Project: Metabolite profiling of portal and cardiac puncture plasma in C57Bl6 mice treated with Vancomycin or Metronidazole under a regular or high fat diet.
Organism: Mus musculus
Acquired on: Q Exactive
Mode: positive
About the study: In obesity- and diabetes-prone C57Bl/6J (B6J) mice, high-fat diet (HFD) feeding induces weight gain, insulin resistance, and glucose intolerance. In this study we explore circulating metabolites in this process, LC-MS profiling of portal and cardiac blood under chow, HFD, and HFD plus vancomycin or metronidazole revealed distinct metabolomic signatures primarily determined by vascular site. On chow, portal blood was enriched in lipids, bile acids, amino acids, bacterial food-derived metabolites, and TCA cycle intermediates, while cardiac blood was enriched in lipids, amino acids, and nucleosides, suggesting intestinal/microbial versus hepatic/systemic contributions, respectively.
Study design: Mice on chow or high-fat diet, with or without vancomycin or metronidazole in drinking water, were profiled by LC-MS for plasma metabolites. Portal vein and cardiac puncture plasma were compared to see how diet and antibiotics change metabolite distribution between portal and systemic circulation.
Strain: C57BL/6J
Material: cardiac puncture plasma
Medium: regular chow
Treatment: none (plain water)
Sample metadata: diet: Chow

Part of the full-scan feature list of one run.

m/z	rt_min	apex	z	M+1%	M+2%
70.010	1.91	2.1e5	-	-	-
414.171	1.91	2.6e6	1	15	-
95.085	1.91	1.6e6	-	-	-
105.069	1.91	9.6e5	-	-	-
237.147	1.91	8.8e5	-	-	-
445.240	1.91	6.0e5	-	-	-
260.148	1.91	5.9e5	-	-	-
359.203	1.91	5.2e5	-	-	-
79.054	1.91	4.3e5	-	-	-
647.152	1.91	4.2e5	1	47	-
274.164	1.91	4.0e5	-	-	-
224.036	1.91	3.6e5	-	-	-
149.095	1.91	3.2e5	-	-	-
399.198	1.91	2.7e5	-	-	-
409.369	1.91	2.7e5	-	-	-
95.049	1.91	2.6e5	-	-	-
455.261	1.91	2.3e5	-	-	-
385.182	1.91	2.3e5	-	-	-
130.060	1.91	2.2e5	-	-	-
101.023	1.91	2.1e5	-	-	-
255.111	1.92	3.0e6	-	-	-
432.182	1.92	2.6e6	1	21	-
137.059	1.92	1.4e6	-	-	-
177.090	1.92	9.6e5	-	-	-
257.137	1.92	8.2e5	-	-	-
422.381	1.92	7.3e5	-	-	-
125.059	1.92	6.8e5	-	-	-
459.256	1.92	6.7e5	-	-	-
191.106	1.92	6.2e5	-	-	-
258.168	1.92	5.3e5	-	-	-
345.188	1.92	4.9e5	-	-	-
336.323	1.92	4.7e5	-	-	-
731.521	1.92	3.5e5	-	-	-
415.076	1.92	2.7e5	-	-	-
448.230	1.92	2.6e5	-	-	-
331.172	1.92	2.5e5	-	-	-
436.397	1.92	2.5e5	-	-	-
330.261	1.92	2.3e5	-	-	-
173.080	1.92	2.7e6	1	9	-
155.069	1.92	2.0e6	-	-	-
195.101	1.92	1.3e6	-	-	-
394.350	1.92	1.2e6	-	-	-
248.147	1.92	1.2e6	-	-	-
294.189	1.92	1.1e6	-	-	-
283.188	1.92	1.1e6	1	19	-
183.101	1.92	9.8e5	-	-	-
166.085	1.92	9.4e5	-	-	-
233.173	1.92	6.8e5	-	-	-
219.121	1.92	5.8e5	-	-	-
185.116	1.92	5.2e5	-	-	-
97.064	1.92	4.5e5	-	-	-
347.158	1.92	4.2e5	1	24	-
247.189	1.92	3.8e5	-	-	-
299.145	1.92	3.8e5	-	-	-
215.163	1.92	3.6e5	-	-	-
377.323	1.92	3.1e5	-	-	-
466.407	1.92	3.0e5	-	-	-
111.080	1.92	2.5e5	-	-	-
111.043	1.92	2.3e5	-	-	-
394.314	1.92	2.1e5	-	-	-
615.427	1.93	2.6e6	1	37	9
289.162	1.93	1.3e6	1	19	-
380.334	1.93	1.3e6	1	20	-
234.132	1.93	1.2e6	-	-	-
408.365	1.93	9.4e5	-	-	-
139.075	1.93	7.8e5	-	-	-
167.069	1.93	7.3e5	-	-	-
253.118	1.93	7.0e5	-	-	-
708.445	1.93	6.7e5	1	32	-
438.376	1.93	5.6e5	1	36	-
784.659	1.93	5.5e5	1	62	-
700.566	1.93	5.4e5	1	58	-
452.392	1.93	5.2e5	-	-	-
198.075	1.93	4.8e5	-	-	-
508.204	1.93	4.3e5	-	-	-
306.188	1.93	3.9e5	-	-	-
540.231	1.93	3.9e5	-	-	-
152.070	1.93	3.8e5	-	-	-
345.142	1.93	3.6e5	-	-	-
300.287	1.93	3.6e5	-	-	-
192.064	1.93	3.4e5	-	-	-
132.101	1.93	2.9e5	-	-	-
101.059	1.93	2.7e5	-	-	-
245.192	1.93	2.6e5	-	-	-
391.339	1.93	2.6e5	-	-	-
494.226	1.93	2.1e5	-	-	-
197.153	1.93	2.1e5	-	-	-
333.142	1.93	2.7e6	1	20	-
498.285	1.93	1.8e6	1	28	-
153.090	1.93	1.5e6	1	10	-
226.179	1.93	1.5e6	1	18	-
480.275	1.93	1.4e6	1	32	-
243.121	1.93	1.3e6	1	16	-
668.453	1.93	1.2e6	-	-	-
559.170	1.93	1.1e6	1	34	-
389.151	1.93	1.1e6	1	24	32
76.271	1.93	1.0e6	-	-	-
211.168	1.93	8.5e5	-	-	-
256.225	1.93	8.2e5	-	-	-
424.360	1.93	7.8e5	-	-	-
280.173	1.93	7.2e5	-	-	-
193.158	1.93	6.9e5	-	-	-
755.553	1.93	6.5e5	1	43	-
433.091	1.93	5.4e5	-	-	-
386.140	1.93	4.8e5	-	-	-
353.245	1.93	4.2e5	-	-	-
416.064	1.93	4.0e5	-	-	-
613.260	1.93	3.8e5	-	-	-
205.106	1.93	3.8e5	-	-	-
673.280	1.93	3.8e5	1	36	-
410.323	1.93	3.7e5	-	-	-
363.308	1.93	3.5e5	-	-	-
235.152	1.93	3.3e5	-	-	-
293.194	1.93	3.1e5	-	-	-
734.571	1.93	3.1e5	-	-	-
183.077	1.93	2.8e5	-	-	-
76.382	1.93	2.7e5	-	-	-
468.387	1.93	2.6e5	-	-	-
482.402	1.93	2.6e5	-	-	-
782.643	1.93	2.4e5	-	-	-
359.121	1.93	2.4e5	-	-	-
326.303	1.93	2.3e5	-	-	-
359.079	1.93	2.3e5	-	-	-
200.200	1.93	2.3e5	-	-	-
76.272	1.94	1.7e6	-	-	-
424.303	1.94	1.6e6	1	22	-
263.147	1.94	1.4e6	1	15	-
342.064	1.94	1.4e6	1	13	-
370.059	1.94	1.0e6	-	-	-
302.230	1.94	5.9e5	-	-	-
357.276	1.94	5.8e5	-	-	-
683.128	1.94	5.8e5	-	-	-
76.384	1.94	5.6e5	-	-	-
407.276	1.94	5.4e5	1	36	-
645.287	1.94	4.5e5	-	-	-
258.204	1.94	4.0e5	-	-	-
212.090	1.94	3.8e5	-	-	-
154.085	1.94	3.2e5	-	-	-
285.130	1.94	3.0e5	-	-	-
394.219	1.94	3.0e5	-	-	-
244.225	1.94	3.0e5	-	-	-
242.173	1.94	2.9e5	-	-	-
146.059	1.94	2.6e5	-	-	-
316.245	1.94	2.4e5	-	-	-
371.255	1.94	2.4e5	-	-	-
738.527	1.94	2.3e5	-	-	-
462.265	1.94	2.3e5	-	-	-
496.418	1.94	2.0e5	-	-	-
163.132	1.94	2.8e6	1	9	-
244.189	1.94	1.9e6	-	-	-
426.318	1.94	1.4e6	1	24	-
232.042	1.94	1.1e6	-	-	-
173.116	1.94	7.7e5	-	-	-
361.137	1.94	7.7e5	-	-	-
242.210	1.94	7.6e5	-	-	-
287.194	1.94	6.6e5	-	-	-
167.106	1.94	6.4e5	-	-	-
172.169	1.94	6.3e5	-	-	-
181.025	1.94	6.1e5	-	-	-
247.053	1.94	4.8e5	-	-	-
389.266	1.94	4.8e5	-	-	-
212.163	1.94	4.0e5	-	-	-
279.091	1.94	4.0e5	-	-	-
274.199	1.94	3.7e5	-	-	-
198.051	1.94	3.6e5	-	-	-
265.080	1.94	3.4e5	-	-	-
511.346	1.94	3.4e5	-	-	-
150.091	1.94	3.0e5	-	-	-
216.158	1.94	3.0e5	-	-	-
115.075	1.94	2.9e5	-	-	-
198.148	1.94	2.7e5	-	-	-
200.164	1.94	2.7e5	-	-	-
412.303	1.94	2.6e5	-	-	-
416.200	1.94	2.5e5	-	-	-
107.070	1.94	2.4e5	-	-	-
363.152	1.94	2.1e5	-	-	-
223.168	1.94	2.0e5	-	-	-
246.058	1.94	2.8e6	-	-	-
258.058	1.94	1.9e6	1	11	-
71.085	1.94	7.0e5	-	-	-
373.271	1.94	5.9e5	-	-	-
347.219	1.94	5.7e5	-	-	-
669.456	1.94	5.2e5	-	-	-
288.215	1.94	5.0e5	-	-	-
209.152	1.94	4.4e5	-	-	-
279.230	1.94	3.7e5	-	-	-
377.168	1.94	3.1e5	-	-	-
121.100	1.94	2.4e5	-	-	-
273.068	1.94	2.2e5	-	-	-
170.117	1.94	2.2e5	-	-	-
685.124	1.94	2.2e5	-	-	-
190.143	1.94	2.1e5	-	-	-
391.281	1.95	5.1e5	-	-	-
216.194	1.95	3.6e5	-	-	-
355.261	1.95	2.6e5	-	-	-
180.158	1.95	2.6e5	-	-	-
172.132	1.95	2.6e5	-	-	-
287.084	1.95	2.5e5	-	-	-
269.184	1.95	4.3e5	-	-	-
141.000	1.95	3.9e5	-	-	-
332.329	1.95	3.5e5	1	34	-
224.184	1.95	3.4e5	-	-	-
87.080	1.95	3.1e5	-	-	-
261.131	1.95	2.9e5	-	-	-
344.225	1.95	2.7e5	-	-	-
140.106	1.96	4.1e5	-	-	-
131.533	1.96	2.8e5	-	-	-
207.158	1.96	2.4e6	1	12	-
684.120	1.96	2.6e5	-	-	-
682.121	1.97	6.9e5	-	-	-
304.297	1.97	5.1e5	1	24	-
131.106	1.97	3.1e5	-	-	-
158.026	1.97	1.3e6	-	-	-
286.210	1.97	6.2e5	1	17	-
83.060	1.98	7.4e5	-	-	-
283.173	1.98	4.1e5	1	16	-
262.178	1.98	3.7e5	-	-	-
79.021	1.98	5.0e5	-	-	-
105.090	1.98	2.5e5	-	-	-
133.085	1.98	2.2e5	-	-	-
285.088	1.98	2.1e5	-	-	-
244.062	1.98	1.9e6	1	10	-
274.076	1.98	1.8e6	1	10	-
300.199	1.98	6.5e5	-	-	-
232.068	1.98	6.1e5	-	-	-
206.065	1.98	4.6e5	-	-	-
182.019	1.98	3.6e5	-	-	-
130.049	1.98	2.6e5	-	-	-
145.060	1.99	4.4e5	-	-	-
250.054	1.99	3.2e5	-	-	-
189.063	1.99	2.9e5	-	-	-
113.034	1.99	2.2e5	-	-	-
334.073	2.00	3.3e5	-	-	-
196.125	2.00	3.2e5	-	-	-
261.088	2.00	2.5e5	-	-	-
446.051	2.00	8.4e5	-	-	-
336.050	2.01	6.9e5	-	-	-
448.048	2.01	6.1e5	-	-	-
342.042	2.01	4.6e5	-	-	-
501.051	2.01	4.5e5	-	-	-
285.045	2.01	4.3e5	-	-	-
287.042	2.01	3.4e5	-	-	-
393.048	2.01	3.3e5	-	-	-
499.054	2.01	6.9e5	-	-	-
442.056	2.01	3.2e5	-	-	-
713.060	2.02	1.5e6	-	-	-
711.063	2.02	1.2e6	1	12	-
715.057	2.02	1.2e6	1	9	58
444.054	2.02	7.6e5	-	-	-
709.066	2.02	6.3e5	-	-	-
497.057	2.02	5.1e5	-	-	-
719.052	2.02	3.0e5	-	-	-
283.048	2.02	2.9e5	-	-	-
223.987	2.02	2.6e5	-	-	-
503.048	2.02	2.5e5	-	-	-
450.045	2.02	2.1e5	-	-	-
338.047	2.02	1.4e6	-	-	-
340.044	2.02	1.0e6	-	-	-
177.042	2.02	4.0e5	-	-	-
179.039	2.02	3.8e5	-	-	-
391.050	2.02	3.5e5	-	-	-
74.096	2.03	2.4e6	-	-	-
369.349	2.05	1.1e6	-	-	-
232.153	2.05	1.0e6	-	-	-
102.127	2.05	4.6e5	-	-	-
460.266	2.06	2.4e5	-	-	-
350.251	2.06	2.2e5	-	-	-
130.060	2.07	5.1e5	-	-	-
276.128	2.07	2.7e5	-	-	-
184.985	2.07	2.1e5	-	-	-
370.352	2.08	3.2e5	-	-	-
212.148	2.08	2.3e5	-	-	-
85.039	2.11	2.2e5	-	-	-
250.986	2.17	3.0e5	-	-	-
189.075	2.22	2.2e5	-	-	-
144.981	2.23	2.6e5	-	-	-
225.998	2.24	5.5e5	-	-	-
289.162	2.24	3.4e5	1	15	-
269.173	2.24	3.3e5	-	-	-
296.183	2.24	2.9e5	-	-	-
333.188	2.25	2.1e5	-	-	-
271.152	2.25	1.3e6	-	-	-
206.101	2.26	2.8e5	-	-	-
371.121	2.27	3.4e5	-	-	-
372.125	2.28	1.0e6	1	19	-
313.160	2.28	1.2e6	1	18	-
112.075	2.28	3.8e5	-	-	-
336.235	2.28	8.0e5	1	18	-
268.152	2.29	6.5e5	-	-	-
195.075	2.29	5.0e5	1	10	-
120.044	2.29	2.8e5	-	-	-
203.090	2.30	1.4e6	1	10	-
220.117	2.30	1.2e6	1	13	-
299.144	2.30	2.6e5	-	-	-
149.059	2.30	2.4e5	-	-	-
141.054	2.30	2.2e5	-	-	-
173.080	2.30	1.1e6	1	10	-
155.069	2.30	7.7e5	1	9	-
159.064	2.30	4.7e5	-	-	-
266.137	2.30	4.2e5	-	-	-
380.334	2.30	4.0e5	1	22	-
241.142	2.31	2.3e6	1	16	-
151.075	2.31	2.3e6	1	10	-
315.131	2.31	1.4e6	1	20	-
277.162	2.31	9.1e5	1	13	-
256.225	2.31	8.8e5	1	19	-
234.132	2.31	7.8e5	1	11	-
137.059	2.31	7.4e5	1	9	-
172.169	2.31	4.8e5	-	-	-
137.095	2.31	4.6e5	-	-	-
95.085	2.31	3.7e5	-	-	-
489.206	2.31	3.4e5	1	20	-
373.137	2.31	2.7e5	1	31	-
181.085	2.31	2.6e5	-	-	-
243.121	2.31	2.4e6	1	13	4
123.080	2.31	2.1e6	1	10	-
211.168	2.31	1.8e6	1	15	-
173.116	2.31	1.4e6	1	8	-
193.158	2.31	1.3e6	1	12	-
141.090	2.31	9.4e5	1	7	-
225.111	2.31	7.2e5	1	18	-
175.147	2.31	6.7e5	1	20	-
261.131	2.31	4.8e5	1	12	-
258.204	2.31	3.7e5	-	-	-
205.106	2.31	2.8e5	-	-	-
190.143	2.31	2.8e5	-	-	-
150.091	2.31	2.3e5	-	-	-
278.158	2.31	2.3e5	-	-	-
152.070	2.31	2.2e5	-	-	-
154.085	2.31	2.2e5	-	-	-
386.140	2.31	2.1e5	-	-	-
105.069	2.31	2.0e5	-	-	-
559.170	2.32	1.3e6	1	27	-
273.252	2.32	1.1e6	1	13	-
155.106	2.32	9.8e5	1	9	-
197.153	2.32	5.4e5	-	-	-
265.080	2.32	3.9e5	-	-	-
250.176	2.32	3.9e5	-	-	-
179.142	2.32	3.9e5	-	-	-
211.132	2.32	3.8e5	-	-	-
300.287	2.32	3.7e5	-	-	-
185.030	2.32	2.8e5	-	-	-
87.080	2.32	2.8e5	-	-	-
466.407	2.32	2.7e5	-	-	-
391.147	2.32	2.7e5	1	20	-
127.075	2.32	2.4e5	-	-	-
328.318	2.32	2.2e5	-	-	-
272.073	2.32	2.2e5	-	-	-
109.101	2.32	2.2e5	-	-	-
81.069	2.32	2.1e5	-	-	-
326.303	2.32	2.0e5	-	-	-
161.132	2.32	2.0e5	-	-	-
115.075	2.32	2.0e5	-	-	-
263.147	2.32	2.9e6	1	14	3
153.090	2.32	1.2e6	1	10	-
166.085	2.32	6.4e5	-	-	-
131.106	2.32	5.4e5	-	-	-
438.376	2.32	4.9e5	-	-	-
540.231	2.32	3.6e5	1	32	-
191.127	2.32	3.3e5	-	-	-
73.064	2.32	3.2e5	-	-	-
105.090	2.32	3.2e5	-	-	-
209.116	2.32	3.0e5	-	-	-
285.129	2.32	1.2e6	1	14	-
177.090	2.32	9.1e5	1	14	-
248.147	2.32	8.9e5	1	13	-
217.161	2.32	3.9e5	-	-	-
645.287	2.32	3.8e5	1	35	-
345.142	2.32	3.1e5	-	-	-
346.145	2.32	3.0e5	-	-	-
246.058	2.33	1.7e6	1	13	6
195.101	2.33	1.2e6	1	10	-
224.184	2.33	9.8e5	1	13	-
200.163	2.33	7.8e5	1	10	-
279.091	2.33	6.9e5	1	18	-
363.217	2.33	6.8e5	1	20	-
377.168	2.33	3.8e5	-	-	-
287.084	2.33	2.2e5	-	-	-
194.084	2.33	2.1e5	-	-	-
230.174	2.33	8.1e5	1	13	-
308.204	2.33	7.4e5	-	-	-
452.391	2.33	5.1e5	-	-	-
224.090	2.33	2.7e5	-	-	-
370.059	2.34	7.7e5	1	11	-
253.052	2.34	1.1e6	-	-	-
212.163	2.34	7.3e5	1	14	-
189.063	2.34	4.9e5	-	-	-
182.019	2.34	3.6e5	-	-	-
232.068	2.35	9.7e5	-	-	-
145.060	2.35	4.0e5	-	-	-
113.034	2.35	2.2e5	-	-	-
319.126	2.35	2.1e5	-	-	-
276.179	2.35	7.3e5	1	16	-
157.043	2.35	6.5e5	-	-	-
139.075	2.35	5.6e5	1	12	-
249.031	2.35	4.9e5	-	-	-
244.225	2.35	4.1e5	-	-	-
370.352	2.35	2.0e5	-	-	-
342.064	2.36	2.4e6	1	14	5
424.360	2.36	4.9e5	1	28	-
